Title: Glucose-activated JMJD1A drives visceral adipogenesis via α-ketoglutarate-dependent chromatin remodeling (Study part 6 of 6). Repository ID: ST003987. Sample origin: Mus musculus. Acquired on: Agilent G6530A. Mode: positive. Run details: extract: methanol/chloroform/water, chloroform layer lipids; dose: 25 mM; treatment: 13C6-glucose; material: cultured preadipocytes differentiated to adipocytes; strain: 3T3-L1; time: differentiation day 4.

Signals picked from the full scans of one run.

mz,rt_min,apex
346.272,7.03,2.4e2
373.257,7.04,3.9e2
300.286,7.04,3.8e2
289.271,7.05,2.7e2
105.068,7.07,4.9e2
115.076,7.07,2.2e2
365.358,7.08,5.0e2
401.290,7.08,4.1e2
623.451,7.08,2.5e2
172.117,7.09,3.6e2
130.088,7.09,2.9e2
114.109,7.09,2.4e2
261.149,7.09,2.3e2
452.393,7.10,4.5e2
601.439,7.10,3.5e2
370.331,7.10,3.0e2
155.108,7.10,2.8e2
134.082,7.10,2.6e2
854.059,7.10,2.4e2
143.118,7.10,2.2e2
579.424,7.11,3.8e2
253.183,7.11,2.3e2
562.328,7.11,2.2e2
546.351,7.12,4.8e2
550.367,7.12,2.9e2
353.268,7.12,2.9e2
239.153,7.14,2.4e2
144.102,7.14,2.2e2
114.092,7.14,2.2e2
297.275,7.15,2.2e2
241.218,7.15,2.1e2
225.133,7.17,3.6e2
557.415,7.18,5.5e2
109.101,7.18,3.4e2
109.074,7.18,3.3e2
101.072,7.18,2.6e2
550.380,7.19,5.6e2
408.368,7.19,3.7e2
452.311,7.19,3.3e2
261.145,7.19,2.4e2
535.399,7.20,5.7e2
311.309,7.20,4.6e2
130.086,7.20,4.0e2
404.235,7.20,3.4e2
269.218,7.21,5.9e2
326.306,7.21,5.0e2
296.241,7.21,4.0e2
513.391,7.21,3.7e2
434.256,7.22,2.5e2
130.090,7.23,3.8e2
324.236,7.23,2.7e2
237.183,7.24,4.3e2
188.133,7.24,2.8e2
219.175,7.24,2.5e2
332.288,7.25,4.2e2
491.370,7.25,3.9e2
373.263,7.25,3.3e2
300.287,7.25,2.2e2
383.326,7.25,2.2e2
217.145,7.26,4.4e2
362.338,7.26,3.6e2
253.186,7.26,2.2e2
121.100,7.26,2.2e2
155.111,7.26,2.1e2
346.292,7.28,6.2e2
139.114,7.28,3.5e2
253.215,7.28,3.4e2
392.288,7.30,5.3e2
373.300,7.30,4.2e2
347.304,7.30,2.7e2
369.350,7.31,8.0e2
270.279,7.31,4.4e2
436.345,7.31,2.8e2
209.198,7.31,2.6e2
205.142,7.31,2.3e2
693.985,7.31,2.2e2
388.318,7.32,2.8e2
377.228,7.33,8.1e2
353.265,7.33,6.2e2
239.235,7.33,6.2e2
101.105,7.33,4.6e2
430.386,7.33,4.3e2
388.266,7.33,3.5e2
465.376,7.33,2.6e2
416.354,7.34,5.2e2
452.286,7.34,3.3e2
237.180,7.34,3.3e2
924.012,7.34,3.1e2
133.086,7.34,3.0e2
163.135,7.34,2.9e2
308.294,7.34,2.5e2
101.064,7.34,2.4e2
447.344,7.34,2.2e2
123.114,7.34,2.2e2
203.126,7.34,2.2e2
448.341,7.35,6.8e2
207.162,7.35,3.4e2
127.081,7.35,3.3e2
366.371,7.36,6.0e2
371.102,7.38,5.2e2
